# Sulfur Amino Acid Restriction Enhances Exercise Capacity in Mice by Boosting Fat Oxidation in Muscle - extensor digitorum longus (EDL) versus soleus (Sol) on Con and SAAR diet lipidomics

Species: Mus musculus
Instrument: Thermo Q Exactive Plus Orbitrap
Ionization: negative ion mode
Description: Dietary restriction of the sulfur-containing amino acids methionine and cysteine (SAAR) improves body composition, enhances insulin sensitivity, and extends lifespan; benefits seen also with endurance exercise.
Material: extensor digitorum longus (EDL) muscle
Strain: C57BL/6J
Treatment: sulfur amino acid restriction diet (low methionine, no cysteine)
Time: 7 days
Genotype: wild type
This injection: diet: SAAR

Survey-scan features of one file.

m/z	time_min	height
485.098	9.87	1.4e5
493.390	9.87	1.4e5
642.495	9.87	1.3e5
610.409	9.90	8.9e5
864.560	9.90	3.4e5
363.290	9.90	2.1e5
521.421	9.90	1.4e5
445.346	9.90	1.3e5
283.207	9.90	1.3e5
299.150	9.90	1.3e5
359.177	9.92	4.9e5
302.052	9.92	3.4e5
253.254	9.92	3.2e5
657.510	9.92	2.4e5
535.436	9.92	1.3e5
441.212	9.92	1.3e5
409.369	9.94	9.6e5
386.195	9.94	4.9e5
485.349	9.94	3.8e5
491.410	9.94	2.8e5
481.298	9.94	2.6e5
437.192	9.94	2.1e5
255.822	9.94	1.6e5
495.099	9.94	1.5e5
465.223	9.97	4.9e5
530.197	9.97	4.3e5
994.862	9.97	3.2e5
912.560	9.97	2.7e5
480.413	9.97	2.2e5
993.556	9.97	1.5e5
607.494	9.97	1.5e5
315.253	9.97	1.4e5
945.790	9.97	1.2e5
812.506	9.97	1.2e5
393.337	9.99	6.4e5
725.641	9.99	4.3e5
819.649	9.99	2.9e5
595.494	9.99	2.3e5
385.169	9.99	2.2e5
471.348	9.99	2.2e5
